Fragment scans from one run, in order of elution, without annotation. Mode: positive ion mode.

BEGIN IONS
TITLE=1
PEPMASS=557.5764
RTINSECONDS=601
557.576 100
555.555 48
555.470 19
555.455 9
555.437 22
554.458 14
499.396 12
498.367 10
420.361 10
387.340 13
321.170 9
216.951 26
127.133 9
90.998 11
END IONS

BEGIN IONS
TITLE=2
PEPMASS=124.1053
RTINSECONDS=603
122.098 28
121.106 83
108.089 39
107.088 39
106.085 100
106.077 46
106.072 39
END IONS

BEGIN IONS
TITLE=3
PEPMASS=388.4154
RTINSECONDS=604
371.277 100
345.337 77
342.270 71
307.234 76
302.182 71
249.150 89
215.166 71
203.138 69
197.148 74
179.017 74
165.117 69
162.069 71
159.143 68
124.090 79
END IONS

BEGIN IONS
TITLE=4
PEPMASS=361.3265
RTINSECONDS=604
361.321 70
304.248 45
303.205 41
301.163 47
289.262 37
287.062 41
249.150 41
219.205 37
219.167 39
158.989 100
151.094 40
133.024 53
121.124 53
90.996 54
END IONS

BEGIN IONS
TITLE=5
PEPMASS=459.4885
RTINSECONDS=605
459.488 100
457.463 26
457.402 30
457.357 47
457.323 39
443.416 30
400.427 42
389.301 30
333.340 30
324.252 29
249.222 27
229.143 30
164.943 27
124.956 28
END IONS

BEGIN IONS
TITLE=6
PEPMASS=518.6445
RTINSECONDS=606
516.577 58
516.522 100
516.463 90
515.501 65
434.297 45
380.038 46
333.261 46
291.272 57
254.313 45
165.119 48
158.990 43
153.191 50
125.030 45
121.084 47
END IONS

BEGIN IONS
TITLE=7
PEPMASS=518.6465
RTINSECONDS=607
516.531 100
516.491 41
515.804 42
515.507 62
457.394 46
387.956 45
364.341 40
331.257 38
266.323 45
263.240 94
225.151 40
221.163 43
164.100 38
109.121 46
END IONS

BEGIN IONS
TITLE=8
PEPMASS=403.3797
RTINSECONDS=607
401.262 19
358.385 19
331.258 21
305.291 28
249.197 18
238.164 18
233.159 29
213.147 18
189.151 19
151.115 32
150.112 100
132.123 29
132.101 64
117.079 19
END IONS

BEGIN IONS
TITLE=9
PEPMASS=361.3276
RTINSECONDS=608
359.307 29
359.237 27
305.213 47
304.108 30
303.244 27
289.210 40
258.177 29
251.204 30
250.152 28
244.156 32
223.200 30
175.096 32
162.147 27
158.989 100
END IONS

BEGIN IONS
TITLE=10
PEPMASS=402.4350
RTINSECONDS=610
387.273 14
346.257 10
344.278 10
317.253 10
292.315 11
291.207 11
235.164 10
151.114 26
150.117 100
133.110 14
132.101 19
123.103 10
121.084 10
107.103 10
END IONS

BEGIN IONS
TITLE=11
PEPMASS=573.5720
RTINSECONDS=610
571.577 100
571.515 34
571.474 37
571.016 28
541.421 27
527.551 37
513.509 26
503.496 27
488.931 30
371.233 48
232.944 31
205.189 25
158.992 36
144.104 26
END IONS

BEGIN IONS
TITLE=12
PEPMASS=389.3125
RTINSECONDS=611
387.357 92
387.314 85
387.245 75
332.257 68
329.228 85
304.147 77
289.197 69
203.215 100
181.160 72
166.109 65
151.183 71
140.102 65
127.102 66
121.010 66
END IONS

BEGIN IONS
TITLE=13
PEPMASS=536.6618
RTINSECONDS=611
534.441 91
533.485 54
521.390 49
520.633 50
461.401 71
323.328 46
299.111 100
281.099 63
239.131 54
221.126 63
191.222 46
149.157 49
147.087 81
97.110 49
END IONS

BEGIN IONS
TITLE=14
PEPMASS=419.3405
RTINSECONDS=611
417.441 86
417.361 69
417.328 100
359.271 55
313.250 52
235.138 51
233.197 60
224.138 49
216.990 61
213.044 52
193.115 66
163.100 49
122.077 49
120.101 71
END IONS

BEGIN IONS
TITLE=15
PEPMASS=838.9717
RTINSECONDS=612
836.652 22
835.722 21
579.372 27
566.997 24
498.993 29
496.664 21
495.654 89
494.653 91
430.989 100
362.987 75
361.340 24
330.127 17
294.994 21
226.989 37
END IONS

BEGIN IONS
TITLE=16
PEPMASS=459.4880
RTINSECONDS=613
457.381 82
444.429 63
443.441 70
387.291 68
375.363 76
375.308 100
362.130 80
325.271 65
307.245 70
291.283 63
274.255 93
219.213 65
177.159 75
161.167 77
END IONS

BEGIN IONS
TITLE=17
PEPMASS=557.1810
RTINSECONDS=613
555.562 100
555.518 55
555.471 99
554.976 50
554.537 41
500.511 42
496.662 42
445.290 42
423.139 43
289.198 40
263.217 43
235.172 60
226.992 81
216.962 93
END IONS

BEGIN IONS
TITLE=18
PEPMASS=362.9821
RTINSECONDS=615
361.337 96
361.293 39
305.265 22
303.252 15
293.231 16
244.887 14
235.172 16
226.993 21
205.161 15
158.993 100
151.135 17
123.064 14
109.116 13
90.991 24
END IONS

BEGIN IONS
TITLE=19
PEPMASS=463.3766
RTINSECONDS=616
461.435 54
461.355 100
447.534 46
401.336 46
393.400 47
385.153 43
348.362 43
331.278 47
279.210 47
269.174 45
235.168 45
158.989 94
123.067 42
122.946 46
END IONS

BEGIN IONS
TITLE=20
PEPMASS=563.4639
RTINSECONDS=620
561.611 12
561.556 31
561.458 31
527.415 11
462.876 10
460.470 12
391.279 13
377.264 11
357.206 15
284.347 23
245.199 11
226.990 100
158.991 34
133.012 10
END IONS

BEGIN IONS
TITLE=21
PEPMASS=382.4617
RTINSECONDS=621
368.339 15
293.228 16
287.221 16
278.186 19
249.156 21
181.215 15
179.139 15
175.023 15
158.182 100
135.141 26
130.143 17
123.067 15
109.122 16
97.117 18
END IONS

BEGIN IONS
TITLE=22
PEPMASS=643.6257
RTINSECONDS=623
641.709 37
641.634 100
641.569 38
640.665 38
640.542 50
584.631 26
574.585 37
535.425 32
500.588 34
472.572 25
253.116 44
229.114 26
226.993 40
92.099 29
END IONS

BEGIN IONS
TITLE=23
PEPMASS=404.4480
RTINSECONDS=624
402.478 100
349.251 71
331.254 84
309.832 55
305.256 42
208.098 41
207.174 41
193.122 44
190.099 40
188.948 46
164.105 40
125.060 46
122.120 42
111.128 40
END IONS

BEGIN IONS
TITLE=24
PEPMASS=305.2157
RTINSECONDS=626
305.213 100
303.216 67
288.280 35
248.163 42
247.170 42
244.147 43
221.888 35
212.271 47
181.030 59
163.020 53
151.174 34
133.124 36
131.106 41
121.123 34
END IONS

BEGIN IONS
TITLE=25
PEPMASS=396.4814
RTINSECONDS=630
394.416 61
339.282 51
331.242 42
326.233 40
285.346 58
284.343 100
215.211 41
179.180 46
173.162 43
172.205 63
158.184 54
137.120 41
121.085 63
109.123 53
END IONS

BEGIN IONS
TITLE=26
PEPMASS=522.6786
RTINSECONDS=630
520.674 100
520.405 25
519.451 28
519.416 29
506.600 24
461.337 24
409.319 22
363.251 25
256.185 21
228.275 22
207.141 22
203.145 22
155.100 22
109.123 23
END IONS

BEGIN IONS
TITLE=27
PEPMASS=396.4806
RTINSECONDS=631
396.485 100
394.288 36
365.449 20
316.247 18
284.340 33
212.153 18
172.195 18
166.150 23
145.160 17
144.157 33
142.147 17
135.133 19
124.131 19
116.120 21
END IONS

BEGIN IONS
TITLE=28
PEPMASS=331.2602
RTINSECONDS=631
331.262 100
329.239 13
318.989 13
316.272 12
275.200 11
273.180 14
254.318 15
219.100 15
203.147 12
184.165 14
134.115 14
127.129 13
123.150 16
119.028 11
END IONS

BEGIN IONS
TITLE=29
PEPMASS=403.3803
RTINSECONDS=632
403.384 100
401.250 70
370.260 34
347.300 34
343.237 32
331.262 35
312.344 34
279.177 38
268.199 31
237.140 31
211.125 32
155.097 37
136.042 30
122.839 37
END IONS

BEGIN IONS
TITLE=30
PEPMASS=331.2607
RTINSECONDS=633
331.263 100
329.257 13
292.177 15
273.213 15
256.170 12
247.277 14
195.127 11
175.102 18
168.086 12
161.087 13
151.172 11
137.110 15
123.058 11
105.089 17
END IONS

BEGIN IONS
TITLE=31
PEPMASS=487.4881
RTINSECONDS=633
487.493 100
485.464 97
485.395 30
485.356 28
453.360 32
443.418 27
421.404 29
291.198 28
277.185 26
261.196 29
233.227 28
226.991 60
158.994 40
133.028 34
END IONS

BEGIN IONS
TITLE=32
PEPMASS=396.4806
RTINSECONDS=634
377.270 84
339.275 76
337.342 72
329.271 76
277.199 100
277.169 78
261.240 72
218.220 76
197.118 71
175.184 71
172.205 100
159.000 91
149.128 72
123.073 100
END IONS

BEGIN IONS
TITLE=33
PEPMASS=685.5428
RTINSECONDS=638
683.740 100
683.677 73
683.623 83
683.586 49
682.707 49
625.574 56
430.988 56
362.987 59
340.323 48
305.230 50
276.139 49
226.991 56
143.090 43
113.112 43
END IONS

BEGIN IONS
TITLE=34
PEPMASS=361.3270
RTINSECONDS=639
313.189 58
303.242 56
290.243 69
275.244 56
272.184 59
263.212 60
261.149 55
247.210 56
226.991 100
221.120 64
215.161 61
160.142 61
158.990 82
113.080 56
END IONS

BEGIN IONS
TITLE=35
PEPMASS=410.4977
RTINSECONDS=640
410.498 71
408.303 45
335.271 29
284.326 25
279.194 29
256.310 39
223.131 42
159.183 28
158.179 100
154.992 27
147.031 30
140.070 27
123.083 30
121.084 25
END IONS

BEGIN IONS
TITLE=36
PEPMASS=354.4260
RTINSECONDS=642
352.229 40
336.401 70
299.357 53
298.347 100
284.333 45
208.138 51
186.209 47
185.138 65
150.113 39
126.142 77
123.135 52
122.110 43
110.110 53
93.082 45
END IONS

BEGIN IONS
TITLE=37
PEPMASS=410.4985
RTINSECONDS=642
349.242 72
344.283 38
279.194 38
269.155 38
255.087 38
249.139 38
225.141 39
209.098 50
195.121 38
179.161 37
177.109 38
158.174 100
153.147 36
137.147 36
END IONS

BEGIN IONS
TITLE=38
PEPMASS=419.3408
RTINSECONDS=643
419.339 100
417.325 10
359.312 18
317.353 9
293.178 14
289.302 9
249.143 10
221.180 9
193.113 10
190.151 9
174.089 11
147.004 9
116.069 9
100.894 9
END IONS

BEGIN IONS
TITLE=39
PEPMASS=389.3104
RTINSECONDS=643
389.311 100
387.296 16
372.312 10
331.321 9
331.260 9
331.234 14
329.194 10
320.338 9
313.239 11
277.190 14
275.161 9
258.151 9
147.055 10
109.083 12
END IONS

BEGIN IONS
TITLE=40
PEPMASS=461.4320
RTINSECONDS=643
461.430 71
459.415 100
459.381 69
459.331 60
458.545 33
443.412 31
309.187 26
261.188 31
233.145 41
193.111 30
181.151 25
112.106 25
109.079 28
108.100 28
END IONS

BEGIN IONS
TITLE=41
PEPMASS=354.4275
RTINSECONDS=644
298.359 100
288.146 51
267.337 55
223.123 46
150.091 46
140.166 47
135.115 52
122.101 45
116.130 45
114.146 45
113.078 46
112.131 48
107.106 45
102.109 49
END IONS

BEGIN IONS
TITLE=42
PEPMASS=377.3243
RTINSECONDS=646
375.307 84
375.292 73
375.287 100
319.280 52
318.267 55
291.168 61
277.188 54
239.125 49
203.141 52
175.058 49
123.134 49
123.057 49
121.126 59
107.025 60
END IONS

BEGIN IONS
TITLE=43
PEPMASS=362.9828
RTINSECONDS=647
361.326 100
361.262 88
361.227 20
360.289 15
359.720 16
334.824 15
305.266 18
235.166 15
177.109 15
176.983 19
158.988 63
123.136 16
90.989 26
54.065 16
END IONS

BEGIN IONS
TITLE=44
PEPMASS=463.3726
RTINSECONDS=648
463.374 100
461.426 18
461.354 22
461.313 18
461.284 10
460.415 10
418.380 8
403.300 9
401.362 12
321.231 9
306.189 8
251.161 9
249.217 9
175.147 8
END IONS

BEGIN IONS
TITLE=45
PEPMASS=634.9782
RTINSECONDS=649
632.678 6
631.616 14
631.537 10
613.658 6
517.538 6
423.294 7
364.987 6
362.979 7
226.987 100
226.949 7
197.179 6
165.117 6
158.988 13
123.061 6
END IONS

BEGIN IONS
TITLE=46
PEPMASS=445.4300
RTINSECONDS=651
445.432 100
443.412 40
443.375 33
443.309 42
401.328 27
399.298 27
385.361 33
280.227 25
249.112 28
247.096 30
219.087 28
205.157 25
181.116 26
179.019 50
END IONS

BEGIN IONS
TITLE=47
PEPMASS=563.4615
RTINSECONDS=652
563.466 100
561.593 18
561.579 14
561.541 37
561.454 29
560.589 16
415.422 12
265.176 13
264.180 17
261.147 14
227.988 15
226.986 74
158.990 15
123.139 15
END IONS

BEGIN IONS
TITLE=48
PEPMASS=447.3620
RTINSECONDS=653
447.360 100
445.433 28
445.396 18
445.349 31
391.260 8
389.268 8
387.344 14
387.292 8
377.280 8
303.256 12
291.205 7
237.164 9
158.988 13
123.058 7
END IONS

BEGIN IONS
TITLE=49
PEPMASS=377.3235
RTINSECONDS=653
375.305 100
375.272 66
342.354 25
316.270 24
307.234 27
289.288 29
277.180 24
241.088 24
237.187 30
233.155 26
208.170 28
145.121 24
123.134 28
123.061 25
END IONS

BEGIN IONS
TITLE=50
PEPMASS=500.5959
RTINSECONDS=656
500.595 100
498.658 11
498.572 9
497.653 52
415.333 12
359.936 11
297.039 8
277.253 8
239.160 10
226.985 39
221.163 10
183.085 8
158.988 66
127.102 10
END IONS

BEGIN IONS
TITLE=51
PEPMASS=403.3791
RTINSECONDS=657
403.379 100
401.396 59
401.364 62
387.317 67
363.270 39
355.257 37
311.242 37
307.231 40
303.211 40
292.201 41
291.273 52
205.151 44
149.041 39
140.092 41
END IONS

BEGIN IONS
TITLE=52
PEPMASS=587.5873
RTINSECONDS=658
585.966 37
585.627 100
585.571 69
585.462 47
513.523 24
487.483 31
471.308 24
390.764 26
347.330 25
345.178 30
340.909 30
125.130 27
123.059 24
117.105 23
END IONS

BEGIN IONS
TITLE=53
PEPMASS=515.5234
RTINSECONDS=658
515.528 100
513.529 26
513.469 41
513.402 63
455.510 20
445.348 28
415.304 24
364.421 35
271.916 22
251.142 22
195.126 21
158.990 55
153.078 20
137.078 22
END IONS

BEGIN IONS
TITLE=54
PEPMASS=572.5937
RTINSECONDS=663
572.602 100
570.816 7
570.668 7
570.599 7
570.581 7
569.583 17
569.509 7
505.421 6
405.329 7
354.266 6
237.153 6
218.962 8
193.115 8
153.082 6
END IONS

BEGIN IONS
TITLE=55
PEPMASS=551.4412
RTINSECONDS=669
551.442 100
549.672 15
549.510 14
549.443 29
548.662 14
534.648 20
534.639 15
522.921 14
405.398 13
284.341 17
256.301 19
226.985 20
225.137 13
159.023 14
END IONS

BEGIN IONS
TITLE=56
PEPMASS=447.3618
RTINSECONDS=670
447.361 100
445.435 82
445.397 24
445.347 36
445.250 12
387.270 16
385.369 13
385.236 12
319.214 16
291.266 19
277.217 19
271.018 12
249.288 12
158.988 40
END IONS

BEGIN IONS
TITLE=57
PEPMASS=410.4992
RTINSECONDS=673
391.339 32
295.213 37
271.338 31
207.230 32
187.221 64
186.224 100
179.134 29
172.203 35
159.186 32
158.186 53
125.054 32
123.070 40
114.152 35
109.124 34
END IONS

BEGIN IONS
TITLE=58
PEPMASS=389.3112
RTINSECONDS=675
387.347 65
387.303 100
387.214 62
377.184 53
363.289 43
335.221 49
331.263 44
279.206 46
277.159 47
275.177 92
254.200 50
167.064 48
160.164 43
121.011 47
END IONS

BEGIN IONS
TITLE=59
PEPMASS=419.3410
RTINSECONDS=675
417.367 53
417.340 100
417.297 62
375.357 32
351.287 32
333.220 42
291.224 37
277.193 40
275.217 34
249.201 33
216.957 49
177.128 32
172.147 39
171.096 55
END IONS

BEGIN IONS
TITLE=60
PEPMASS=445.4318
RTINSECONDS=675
443.431 100
430.373 47
401.145 41
399.305 53
375.327 44
331.148 51
317.277 59
305.700 43
291.262 44
277.236 50
241.074 42
189.018 41
161.087 43
106.895 44
END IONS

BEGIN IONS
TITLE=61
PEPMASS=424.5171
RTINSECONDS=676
424.523 100
352.428 6
331.350 5
312.383 5
237.153 8
229.280 6
228.271 11
200.236 6
179.096 8
172.198 7
165.112 5
137.124 6
111.099 5
97.082 5
END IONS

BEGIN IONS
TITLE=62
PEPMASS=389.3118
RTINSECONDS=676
387.309 100
347.198 19
341.260 21
321.264 21
301.264 20
251.170 18
249.155 20
237.149 21
224.134 21
179.025 20
172.147 18
149.049 24
121.005 23
95.108 22
END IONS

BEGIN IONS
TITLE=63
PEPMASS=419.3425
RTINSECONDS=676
419.347 100
417.387 14
417.355 11
417.324 17
417.292 11
401.367 18
377.383 9
333.309 9
330.231 9
261.202 10
249.220 10
221.093 9
158.987 9
127.057 10
END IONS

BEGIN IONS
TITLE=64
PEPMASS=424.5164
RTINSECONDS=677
284.353 73
284.278 57
282.355 51
207.149 52
201.238 48
200.232 100
184.201 53
172.198 85
170.184 48
161.123 52
139.135 55
133.120 49
111.130 57
98.115 51
END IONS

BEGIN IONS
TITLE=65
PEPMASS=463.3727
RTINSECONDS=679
461.446 64
461.399 100
461.376 23
461.366 49
412.338 25
373.414 32
361.350 30
337.226 33
327.281 27
280.187 24
277.191 35
241.155 23
193.121 23
158.992 39
END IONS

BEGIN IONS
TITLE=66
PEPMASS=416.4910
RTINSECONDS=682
416.489 100
414.468 16
349.276 19
347.300 14
305.184 15
291.194 14
283.180 15
207.097 15
170.121 13
165.117 16
123.061 13
122.116 13
116.069 13
109.113 15
END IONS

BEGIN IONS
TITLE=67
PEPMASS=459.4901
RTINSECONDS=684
457.447 100
457.398 41
457.258 58
392.324 32
371.309 68
346.269 34
323.317 32
279.238 42
279.202 34
251.130 47
242.301 33
191.057 32
137.076 34
126.159 34
END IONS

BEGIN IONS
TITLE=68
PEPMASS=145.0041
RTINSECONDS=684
133.984 76
133.107 32
132.979 35
131.984 23
131.090 42
128.069 29
124.989 31
123.990 37
122.084 6
121.986 66
105.972 100
104.974 28
103.973 91
END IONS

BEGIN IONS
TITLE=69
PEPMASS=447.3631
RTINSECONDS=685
445.446 76
445.399 100
445.331 82
403.399 35
399.317 53
361.291 36
313.181 37
281.161 33
279.172 33
277.229 47
219.143 38
189.082 34
165.116 33
123.061 39
END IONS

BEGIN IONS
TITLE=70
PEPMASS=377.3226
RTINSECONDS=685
375.311 74
375.277 100
317.258 70
316.260 34
313.234 34
287.211 56
277.184 33
263.210 51
219.172 35
211.202 33
205.156 43
172.873 42
146.856 38
106.966 33
END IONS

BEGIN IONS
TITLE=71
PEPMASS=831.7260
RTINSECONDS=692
829.716 59
828.812 46
789.484 43
523.694 56
522.693 94
508.663 50
494.655 48
492.986 43
430.989 86
420.957 86
410.503 42
360.325 42
226.992 100
217.155 42
END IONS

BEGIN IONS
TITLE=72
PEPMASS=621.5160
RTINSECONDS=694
619.525 58
619.398 73
618.568 51
573.640 44
561.552 46
496.543 45
406.406 44
349.116 49
308.250 42
293.219 50
292.346 49
247.138 48
216.965 55
158.997 100
END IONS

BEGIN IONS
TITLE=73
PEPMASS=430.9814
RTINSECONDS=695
429.404 15
429.374 17
429.358 14
429.341 17
429.287 11
429.245 12
428.296 9
362.307 9
226.989 100
203.139 9
161.149 9
158.991 90
124.115 8
90.989 14
END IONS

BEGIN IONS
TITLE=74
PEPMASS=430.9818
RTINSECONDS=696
429.396 21
429.368 18
429.324 24
415.503 19
361.327 15
349.213 15
314.231 16
267.084 14
257.155 15
226.989 22
158.987 100
152.178 15
123.066 18
90.988 27
END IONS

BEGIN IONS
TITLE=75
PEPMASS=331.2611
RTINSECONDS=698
331.260 100
329.257 11
289.218 9
288.193 11
275.212 11
273.208 16
257.229 10
221.148 11
203.217 11
176.163 13
169.125 11
134.109 13
123.061 10
107.101 12
END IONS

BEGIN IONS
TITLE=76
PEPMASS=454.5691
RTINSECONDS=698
409.170 27
385.290 25
345.215 24
327.223 25
303.135 30
258.320 100
230.282 43
227.288 25
226.286 81
219.173 30
212.269 46
145.004 25
123.077 30
111.099 23
END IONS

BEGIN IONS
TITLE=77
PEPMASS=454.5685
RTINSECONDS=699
420.316 20
283.231 18
231.292 34
230.292 100
207.137 19
203.211 19
202.255 19
191.207 31
181.113 19
170.219 20
157.082 18
150.129 19
109.120 21
88.955 19
END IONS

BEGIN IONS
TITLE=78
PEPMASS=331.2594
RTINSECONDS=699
313.245 68
273.212 70
266.106 66
256.202 80
231.176 80
203.134 100
198.127 89
197.979 77
175.181 73
143.111 82
141.077 84
123.100 98
108.099 82
106.112 98
END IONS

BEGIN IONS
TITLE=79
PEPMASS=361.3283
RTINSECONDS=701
359.319 49
359.280 47
340.805 59
313.262 40
294.235 43
293.194 46
272.161 48
227.103 39
214.186 41
189.031 39
179.094 38
158.993 100
139.138 43
105.087 38
END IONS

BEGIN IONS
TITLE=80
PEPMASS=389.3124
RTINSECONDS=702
375.273 42
373.298 53
359.262 46
331.249 100
294.198 42
261.198 43
211.872 51
191.176 53
151.061 41
133.010 42
123.139 63
123.102 42
110.124 42
99.001 42
END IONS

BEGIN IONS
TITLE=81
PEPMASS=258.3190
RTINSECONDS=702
256.254 100
243.234 32
213.146 20
212.182 30
212.136 27
200.126 43
190.202 42
171.133 40
160.997 34
155.117 29
133.008 35
121.991 48
119.111 37
113.080 48
END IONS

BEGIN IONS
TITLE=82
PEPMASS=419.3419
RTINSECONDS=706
419.345 100
417.382 23
417.346 25
417.302 15
372.311 15
324.662 14
293.190 23
283.198 15
273.219 15
264.252 15
235.164 18
195.100 14
172.145 14
109.115 17
END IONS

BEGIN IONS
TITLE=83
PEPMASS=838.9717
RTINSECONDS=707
836.899 14
836.841 14
522.678 13
501.462 12
501.030 13
498.986 56
447.454 12
430.983 100
363.991 14
362.982 51
294.983 27
227.015 18
226.987 64
165.196 11
END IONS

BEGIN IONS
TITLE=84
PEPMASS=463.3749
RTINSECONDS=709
461.527 35
461.410 100
461.366 80
460.432 27
443.420 26
422.263 27
401.367 31
347.261 30
293.175 31
236.180 47
206.198 25
181.121 40
165.087 27
163.143 28
END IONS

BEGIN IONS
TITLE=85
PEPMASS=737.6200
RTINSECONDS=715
733.765 51
680.724 46
665.685 43
523.700 53
522.700 70
438.877 43
430.996 100
417.104 45
327.968 43
305.296 45
243.217 48
227.999 43
226.992 97
164.105 53
END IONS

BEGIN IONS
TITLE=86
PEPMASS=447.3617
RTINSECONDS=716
447.363 100
445.435 36
445.400 35
445.323 15
399.303 12
393.271 9
335.244 13
280.171 10
279.196 13
275.209 9
261.194 14
242.961 10
203.064 9
154.159 9
END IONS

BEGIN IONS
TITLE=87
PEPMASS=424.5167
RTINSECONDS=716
424.520 100
422.332 16
421.343 17
367.281 20
363.275 16
291.192 16
204.109 17
195.790 27
193.113 16
187.221 19
174.151 16
164.111 19
156.942 16
154.188 16
END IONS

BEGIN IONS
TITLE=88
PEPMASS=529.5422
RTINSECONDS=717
529.540 100
527.536 27
527.509 29
527.492 37
527.441 34
526.685 44
472.462 31
461.428 37
405.278 27
291.204 26
237.177 24
226.986 39
176.981 25
158.985 35
END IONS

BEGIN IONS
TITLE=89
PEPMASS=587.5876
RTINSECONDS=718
585.571 100
585.527 51
584.919 30
583.996 31
554.971 30
545.632 69
544.628 78
527.530 36
519.389 30
463.222 32
361.336 30
234.198 31
233.151 40
177.140 30
END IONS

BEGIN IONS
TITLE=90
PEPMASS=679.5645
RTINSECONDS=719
677.579 60
663.586 51
608.517 42
607.693 38
607.517 62
551.445 100
522.725 40
507.455 40
336.997 54
245.149 42
226.994 48
201.208 34
158.991 46
139.173 35
END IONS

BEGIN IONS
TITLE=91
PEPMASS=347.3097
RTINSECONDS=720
330.356 55
292.003 57
291.177 57
277.232 100
251.169 57
224.271 57
214.204 62
209.122 58
191.145 53
178.096 58
173.117 62
171.072 61
119.111 51
115.098 62
END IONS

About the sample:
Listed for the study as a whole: Acropora, Porites
MS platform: maXis
Material: coral or algae tissue disc
Extract: 70% methanol
Method: maXis qTOF positive mode
Setting: Malden island
Transect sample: A
Title: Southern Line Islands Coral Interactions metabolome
